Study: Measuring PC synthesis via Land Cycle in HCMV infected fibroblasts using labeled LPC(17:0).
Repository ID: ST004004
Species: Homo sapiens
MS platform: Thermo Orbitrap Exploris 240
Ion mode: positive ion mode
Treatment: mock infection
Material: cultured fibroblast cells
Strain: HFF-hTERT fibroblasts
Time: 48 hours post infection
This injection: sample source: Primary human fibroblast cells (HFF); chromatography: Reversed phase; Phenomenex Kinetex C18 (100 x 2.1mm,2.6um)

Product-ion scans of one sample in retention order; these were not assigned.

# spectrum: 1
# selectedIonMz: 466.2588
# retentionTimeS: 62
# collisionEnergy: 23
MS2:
1. ion 202.0777: 100
2. ion 208.8224: 17
3. ion 62.9097: 17
4. ion 336.8209: 16
5. ion 263.1055: 15
6. ion 133.1263: 15
7. ion 190.0542: 15

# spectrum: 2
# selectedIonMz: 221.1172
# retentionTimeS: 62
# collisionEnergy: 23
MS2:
1. ion 221.1172: 100
2. ion 202.0780: 31
3. ion 90.9768: 14
4. ion 102.9744: 4
5. ion 146.1109: 4

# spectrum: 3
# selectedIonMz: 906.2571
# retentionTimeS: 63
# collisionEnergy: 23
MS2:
1. ion 202.0782: 100
2. ion 429.0898: 62
3. ion 355.0709: 51
4. ion 352.3552: 24
5. ion 302.3416: 23
6. ion 284.0591: 23
7. ion 349.3626: 22
8. ion 209.8238: 21
9. ion 266.0647: 21
10. ion 307.8299: 21
11. ion 182.8731: 21
12. ion 127.1471: 21

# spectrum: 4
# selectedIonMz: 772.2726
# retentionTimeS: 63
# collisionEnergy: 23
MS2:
1. ion 202.0777: 100
2. ion 228.9696: 30
3. ion 453.8551: 21
4. ion 572.3862: 21
5. ion 295.1039: 20
6. ion 161.2082: 18
7. ion 92.0908: 18
8. ion 295.3171: 18
9. ion 80.9971: 18
10. ion 85.9813: 17

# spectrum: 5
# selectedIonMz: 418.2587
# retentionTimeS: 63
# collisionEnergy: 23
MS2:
1. ion 202.0778: 100
2. ion 228.9670: 19
3. ion 340.7719: 19
4. ion 369.3490: 18
5. ion 374.9293: 16
6. ion 54.0092: 16
7. ion 98.0579: 14
8. ion 83.0643: 14

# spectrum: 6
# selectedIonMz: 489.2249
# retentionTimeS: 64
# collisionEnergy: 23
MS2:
1. ion 489.2258: 100
2. ion 228.9607: 9
3. ion 324.2273: 6
4. ion 457.4757: 5
5. ion 151.9434: 5
6. ion 358.0953: 5
7. ion 70.0133: 5
8. ion 225.1556: 4

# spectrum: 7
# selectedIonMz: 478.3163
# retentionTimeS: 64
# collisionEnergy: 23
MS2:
1. ion 228.9688: 100
2. ion 105.5187: 63
3. ion 199.2772: 61
4. ion 379.7454: 60
5. ion 59.8979: 56
6. ion 59.7847: 56
7. ion 217.3936: 55
8. ion 137.6957: 55
9. ion 71.3041: 55
10. ion 85.4691: 52
11. ion 97.2266: 52
12. ion 108.2688: 51

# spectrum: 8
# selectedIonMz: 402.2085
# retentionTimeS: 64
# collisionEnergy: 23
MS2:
1. ion 228.9602: 100
2. ion 228.9761: 47
3. ion 251.8298: 20
4. ion 381.7469: 20
5. ion 394.9377: 20
6. ion 194.1101: 20
7. ion 127.1135: 19
8. ion 112.0489: 19

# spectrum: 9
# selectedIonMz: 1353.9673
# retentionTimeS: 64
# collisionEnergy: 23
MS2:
1. ion 1340.3252: 100
2. ion 228.9658: 98
3. ion 587.9398: 94
4. ion 433.1144: 90
5. ion 528.3311: 89
6. ion 1344.6654: 85
7. ion 1115.0807: 79
8. ion 556.2087: 77
9. ion 406.8219: 74

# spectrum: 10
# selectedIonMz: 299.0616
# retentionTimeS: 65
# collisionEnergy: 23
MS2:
1. ion 225.1274: 100
2. ion 55.0708: 62
3. ion 92.0798: 58
4. ion 117.0227: 56

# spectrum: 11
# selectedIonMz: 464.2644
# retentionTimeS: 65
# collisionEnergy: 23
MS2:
1. ion 228.9663: 100
2. ion 434.9715: 91
3. ion 60.9435: 84
4. ion 349.8095: 83
5. ion 383.9622: 81
6. ion 320.3352: 76
7. ion 63.9230: 75
8. ion 83.9207: 72
9. ion 78.9648: 68

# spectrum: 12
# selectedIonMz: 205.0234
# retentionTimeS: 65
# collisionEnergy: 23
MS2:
1. ion 205.0234: 100
2. ion 88.9781: 14
3. ion 171.0212: 10

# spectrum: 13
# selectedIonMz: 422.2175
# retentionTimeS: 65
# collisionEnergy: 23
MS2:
1. ion 102.0321: 100
2. ion 235.9140: 94
3. ion 293.7773: 88
4. ion 293.7544: 86
5. ion 53.8995: 85
6. ion 93.1060: 80
7. ion 60.8867: 80
8. ion 157.8896: 79
9. ion 351.9314: 78

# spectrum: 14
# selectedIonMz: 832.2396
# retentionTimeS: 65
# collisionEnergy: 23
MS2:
1. ion 355.0697: 100
2. ion 299.0628: 26
3. ion 429.0909: 24
4. ion 221.0843: 19
5. ion 228.9655: 18
6. ion 415.0356: 14
7. ion 239.0952: 12
8. ion 281.0500: 12
9. ion 128.9673: 8
10. ion 225.0432: 8
11. ion 359.0285: 8
12. ion 615.3425: 8
13. ion 347.2919: 8
14. ion 537.2256: 7
15. ion 489.3685: 7

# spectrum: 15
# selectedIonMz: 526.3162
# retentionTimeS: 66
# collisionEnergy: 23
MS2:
1. ion 228.9658: 100
2. ion 202.0656: 80
3. ion 250.8573: 58
4. ion 73.9005: 42
5. ion 167.8634: 42
6. ion 212.0347: 40
7. ion 443.4617: 39

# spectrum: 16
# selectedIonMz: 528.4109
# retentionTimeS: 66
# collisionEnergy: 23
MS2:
1. ion 228.9689: 100
2. ion 353.2626: 56
3. ion 228.9566: 56
4. ion 83.9122: 54
5. ion 66.0208: 50
6. ion 60.9570: 48
7. ion 115.0968: 45
8. ion 86.9758: 43

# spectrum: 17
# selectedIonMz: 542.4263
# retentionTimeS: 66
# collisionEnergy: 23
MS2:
1. ion 228.9694: 100
2. ion 380.1494: 70
3. ion 150.8591: 62
4. ion 245.9735: 57

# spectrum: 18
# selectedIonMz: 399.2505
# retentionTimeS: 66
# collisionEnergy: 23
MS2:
1. ion 243.9732: 100
2. ion 205.0513: 93
3. ion 129.0910: 89
4. ion 218.9098: 88
5. ion 268.2165: 79

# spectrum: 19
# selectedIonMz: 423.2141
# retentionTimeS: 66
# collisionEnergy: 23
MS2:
1. ion 423.2143: 100
2. ion 202.0889: 9
3. ion 228.9673: 8
4. ion 88.9779: 7
5. ion 373.8486: 6
6. ion 256.7477: 6
7. ion 406.3051: 6
8. ion 408.4421: 6
9. ion 221.8306: 6
10. ion 76.9230: 6
11. ion 57.8887: 5
12. ion 102.8962: 5

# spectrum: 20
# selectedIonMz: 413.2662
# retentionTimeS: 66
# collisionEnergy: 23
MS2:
1. ion 413.2659: 100
2. ion 202.0890: 23
3. ion 153.1145: 15
4. ion 361.1393: 13
5. ion 362.3982: 13
6. ion 73.0421: 13
7. ion 374.7974: 13
8. ion 269.9071: 12
9. ion 334.0680: 12
10. ion 153.0794: 12
11. ion 65.0358: 11

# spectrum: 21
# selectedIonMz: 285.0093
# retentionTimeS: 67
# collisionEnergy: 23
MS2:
1. ion 228.9650: 100
2. ion 228.2182: 65
3. ion 254.1551: 58
4. ion 171.9330: 58
5. ion 151.0063: 56
6. ion 93.1130: 56
7. ion 165.1304: 54

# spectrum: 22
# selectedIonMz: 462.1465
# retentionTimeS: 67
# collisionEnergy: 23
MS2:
1. ion 151.0149: 100
2. ion 206.0199: 100
3. ion 50.9236: 94
4. ion 228.9818: 89
5. ion 332.9762: 88
6. ion 62.9576: 86
7. ion 340.6975: 85

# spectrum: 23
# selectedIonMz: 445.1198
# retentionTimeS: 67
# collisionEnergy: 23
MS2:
1. ion 213.8293: 100
2. ion 244.1613: 89
3. ion 58.0619: 83
4. ion 148.0416: 74
5. ion 380.7260: 73
6. ion 164.1284: 73

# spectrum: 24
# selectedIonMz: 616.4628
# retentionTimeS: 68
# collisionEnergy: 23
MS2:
1. ion 492.4451: 100
2. ion 78.0102: 97
3. ion 160.8718: 95
4. ion 336.3782: 93
5. ion 122.9821: 84
6. ion 80.9380: 81

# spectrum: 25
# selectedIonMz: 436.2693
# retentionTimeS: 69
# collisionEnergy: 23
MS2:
1. ion 228.9708: 100
2. ion 88.9783: 88
3. ion 425.4071: 83
4. ion 85.9454: 69
5. ion 118.0840: 67

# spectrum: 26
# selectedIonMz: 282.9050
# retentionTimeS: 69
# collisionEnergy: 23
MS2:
1. ion 91.9620: 100
2. ion 228.9697: 95
3. ion 67.0394: 94
4. ion 129.0293: 91
5. ion 61.0485: 89
6. ion 118.8813: 86

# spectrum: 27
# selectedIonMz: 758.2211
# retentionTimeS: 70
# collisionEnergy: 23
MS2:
1. ion 299.0615: 100
2. ion 429.0883: 71
3. ion 503.1069: 70
4. ion 355.0693: 53
5. ion 415.0362: 47
6. ion 281.0504: 42
7. ion 359.0285: 37
8. ion 221.0845: 20
9. ion 239.0957: 19
10. ion 341.0182: 19
11. ion 149.0452: 15
12. ion 475.0024: 9
13. ion 225.0431: 8
14. ion 295.1034: 6
15. ion 228.9713: 6
16. ion 624.6536: 5
17. ion 134.1418: 5
18. ion 422.3738: 5

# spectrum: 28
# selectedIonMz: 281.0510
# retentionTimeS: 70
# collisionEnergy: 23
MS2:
1. ion 281.0515: 100
2. ion 88.9783: 44
3. ion 228.9588: 41
4. ion 228.9715: 31

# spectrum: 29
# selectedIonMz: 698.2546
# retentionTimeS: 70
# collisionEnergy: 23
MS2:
1. ion 228.9664: 100
2. ion 369.1226: 52
3. ion 359.9568: 45
4. ion 500.5534: 44
5. ion 459.9541: 41
6. ion 335.0332: 40
7. ion 317.3385: 39
8. ion 220.9613: 38
9. ion 364.3144: 37
10. ion 165.9111: 35
11. ion 333.7978: 35

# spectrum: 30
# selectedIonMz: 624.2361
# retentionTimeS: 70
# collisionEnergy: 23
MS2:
1. ion 228.9659: 100
2. ion 110.0055: 78
3. ion 565.3936: 72
4. ion 140.9643: 68
5. ion 445.8253: 66
6. ion 270.9565: 64

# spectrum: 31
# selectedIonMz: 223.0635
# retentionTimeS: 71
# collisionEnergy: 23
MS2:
1. ion 223.0633: 100
2. ion 95.0516: 19
3. ion 110.0668: 15
4. ion 87.9168: 14

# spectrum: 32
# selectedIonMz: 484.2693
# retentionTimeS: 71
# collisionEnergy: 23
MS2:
1. ion 484.2760: 100
2. ion 115.0876: 39
3. ion 138.8328: 35
4. ion 197.0158: 34
5. ion 374.0139: 32

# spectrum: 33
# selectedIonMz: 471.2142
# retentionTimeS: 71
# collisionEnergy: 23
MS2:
1. ion 471.2137: 100
2. ion 228.9736: 52
3. ion 228.9570: 44
4. ion 211.8844: 14
5. ion 179.8773: 13

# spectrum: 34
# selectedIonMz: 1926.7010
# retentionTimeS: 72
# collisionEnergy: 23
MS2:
1. ion 728.2256: 100
2. ion 374.8063: 97
3. ion 1273.0608: 88

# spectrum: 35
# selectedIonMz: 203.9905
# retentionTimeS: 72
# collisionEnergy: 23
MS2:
1. ion 203.9902: 100
2. ion 66.0845: 12

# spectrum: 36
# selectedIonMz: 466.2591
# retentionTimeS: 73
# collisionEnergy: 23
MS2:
1. ion 440.1423: 100
2. ion 135.1720: 95
3. ion 350.7892: 92
4. ion 379.0145: 88
5. ion 62.8919: 80

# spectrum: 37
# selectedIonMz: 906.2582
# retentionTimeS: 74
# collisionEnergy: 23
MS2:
1. ion 429.0886: 100
2. ion 355.0691: 57
3. ion 228.9671: 55
4. ion 840.2532: 48
5. ion 293.9274: 47
6. ion 512.5436: 45
7. ion 267.8580: 45
8. ion 641.9780: 44
9. ion 628.2468: 43
10. ion 491.8817: 43
11. ion 307.1596: 42
12. ion 139.0387: 39
13. ion 412.8134: 39
14. ion 253.8855: 38

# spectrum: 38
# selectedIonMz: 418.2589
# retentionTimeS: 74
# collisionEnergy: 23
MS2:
1. ion 228.9688: 100
2. ion 162.4871: 82
3. ion 349.8391: 78
4. ion 51.5867: 73
5. ion 76.1600: 70
6. ion 101.2457: 68
7. ion 166.1238: 68
8. ion 67.5956: 68
9. ion 320.4182: 68
10. ion 50.8157: 66
11. ion 64.4094: 66

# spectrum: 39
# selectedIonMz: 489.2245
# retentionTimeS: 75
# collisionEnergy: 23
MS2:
1. ion 489.2252: 100
2. ion 228.9601: 8
3. ion 228.9720: 7
4. ion 203.0706: 6
5. ion 177.7892: 6
6. ion 132.9523: 5

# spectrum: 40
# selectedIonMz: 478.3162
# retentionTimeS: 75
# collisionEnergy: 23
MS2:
1. ion 228.9617: 100
2. ion 228.9750: 52
3. ion 226.9414: 32
4. ion 132.1545: 32
5. ion 54.9064: 31
6. ion 268.7559: 29
7. ion 263.2472: 29
8. ion 121.1179: 29
9. ion 185.8208: 28

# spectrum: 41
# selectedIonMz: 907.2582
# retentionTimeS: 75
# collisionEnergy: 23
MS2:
1. ion 430.0898: 100
2. ion 228.9604: 90
3. ion 429.0899: 86
4. ion 346.3254: 75
5. ion 107.9669: 74

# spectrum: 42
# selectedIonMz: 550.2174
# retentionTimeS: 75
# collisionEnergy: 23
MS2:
1. ion 228.9613: 100
2. ion 106.0046: 90
3. ion 518.0206: 82
4. ion 448.1405: 76
5. ion 279.9623: 73
6. ion 169.0143: 72
7. ion 60.0246: 70
8. ion 358.4087: 66
9. ion 205.2618: 61

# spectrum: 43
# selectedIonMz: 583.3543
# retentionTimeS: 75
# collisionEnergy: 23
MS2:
1. ion 202.0657: 100
2. ion 228.9702: 67
3. ion 369.6527: 63
4. ion 368.3521: 63
5. ion 77.9963: 60
6. ion 151.9239: 57

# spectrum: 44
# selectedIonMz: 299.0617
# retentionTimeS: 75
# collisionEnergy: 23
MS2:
1. ion 202.0890: 100
2. ion 228.9646: 84
3. ion 90.9601: 71
4. ion 135.0632: 67
5. ion 77.9750: 67
6. ion 263.0287: 62
7. ion 82.0439: 61

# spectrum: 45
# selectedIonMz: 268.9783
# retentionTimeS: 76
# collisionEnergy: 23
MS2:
1. ion 228.9652: 100
2. ion 65.5929: 90
3. ion 59.6298: 84
4. ion 109.9039: 83
5. ion 231.2206: 73

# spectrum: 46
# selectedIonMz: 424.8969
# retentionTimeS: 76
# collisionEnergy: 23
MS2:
1. ion 110.9690: 100
2. ion 228.9800: 93
3. ion 422.6849: 87
4. ion 212.2185: 83
5. ion 228.9694: 80
6. ion 57.0450: 80
7. ion 96.0759: 77

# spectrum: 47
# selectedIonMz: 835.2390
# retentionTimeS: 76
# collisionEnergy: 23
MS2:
1. ion 228.9686: 100
2. ion 357.0683: 86
3. ion 355.0693: 73
4. ion 573.6735: 67
5. ion 590.4000: 66
6. ion 286.2846: 66
7. ion 241.8683: 63
8. ion 128.0446: 59
9. ion 165.9907: 58

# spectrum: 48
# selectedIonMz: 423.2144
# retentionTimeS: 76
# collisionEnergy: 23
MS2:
1. ion 202.0658: 100
2. ion 353.8073: 72
3. ion 67.0284: 67
4. ion 50.9368: 64
5. ion 88.9787: 63

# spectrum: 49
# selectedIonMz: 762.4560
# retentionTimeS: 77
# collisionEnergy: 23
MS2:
1. ion 202.0778: 100
2. ion 228.9640: 31
3. ion 80.9479: 20
4. ion 281.0537: 18
5. ion 503.5638: 17
6. ion 183.9861: 16
7. ion 93.0053: 15
8. ion 288.0616: 14
9. ion 317.6947: 14

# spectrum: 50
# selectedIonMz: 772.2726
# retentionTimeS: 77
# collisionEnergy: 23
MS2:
1. ion 202.0777: 100
2. ion 228.9625: 27
3. ion 256.2717: 23
4. ion 726.9041: 21
5. ion 443.1038: 19
6. ion 114.9581: 17

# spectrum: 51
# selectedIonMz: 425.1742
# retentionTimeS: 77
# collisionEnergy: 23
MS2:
1. ion 202.0780: 100
2. ion 425.1747: 71
3. ion 356.8490: 21
4. ion 96.1158: 21
5. ion 228.9636: 19
6. ion 295.7107: 17

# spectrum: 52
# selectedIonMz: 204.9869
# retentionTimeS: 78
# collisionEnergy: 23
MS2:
1. ion 204.9873: 100
2. ion 202.0779: 58
3. ion 88.9784: 21
4. ion 84.0215: 9
5. ion 137.1734: 9

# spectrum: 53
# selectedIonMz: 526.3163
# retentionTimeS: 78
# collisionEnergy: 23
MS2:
1. ion 228.9705: 100
2. ion 202.0780: 76
3. ion 228.9552: 21
4. ion 217.1009: 14
5. ion 117.0739: 13

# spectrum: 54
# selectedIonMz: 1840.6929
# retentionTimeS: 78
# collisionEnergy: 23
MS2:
1. ion 202.0780: 100
2. ion 249.3325: 26
3. ion 501.9966: 19
4. ion 163.4566: 19

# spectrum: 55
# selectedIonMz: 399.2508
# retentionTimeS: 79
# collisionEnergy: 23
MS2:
1. ion 202.0777: 100
2. ion 104.9859: 16
3. ion 286.9762: 15
4. ion 64.0395: 15
5. ion 188.0134: 14
6. ion 361.9838: 14
7. ion 363.3698: 14
8. ion 135.1221: 14

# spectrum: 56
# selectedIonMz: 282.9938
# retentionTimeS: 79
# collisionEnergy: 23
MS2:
1. ion 85.2597: 100
2. ion 76.2272: 97
3. ion 219.7948: 95
4. ion 210.5374: 94
5. ion 132.1553: 92
6. ion 106.7058: 90
7. ion 51.5690: 83
8. ion 54.7310: 80

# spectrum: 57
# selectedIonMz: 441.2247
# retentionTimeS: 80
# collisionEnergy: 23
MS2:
1. ion 441.2245: 100
2. ion 202.0658: 8
3. ion 228.9604: 6
4. ion 106.0626: 4
5. ion 403.2538: 4
6. ion 74.0766: 3
7. ion 79.0694: 3

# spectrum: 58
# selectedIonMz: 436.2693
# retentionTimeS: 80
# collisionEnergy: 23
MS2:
1. ion 228.9649: 100
2. ion 59.0882: 44
3. ion 131.1068: 43
4. ion 77.0305: 42
5. ion 342.1100: 40

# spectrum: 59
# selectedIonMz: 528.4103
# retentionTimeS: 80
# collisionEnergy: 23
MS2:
1. ion 228.9652: 100
2. ion 89.0598: 67
3. ion 327.8483: 66
4. ion 91.0611: 62
5. ion 110.1134: 62
6. ion 80.9779: 62
7. ion 69.0059: 59

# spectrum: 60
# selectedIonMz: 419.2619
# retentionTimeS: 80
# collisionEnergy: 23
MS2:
1. ion 357.2099: 100
2. ion 228.9692: 98
3. ion 313.8478: 88
4. ion 127.1539: 81
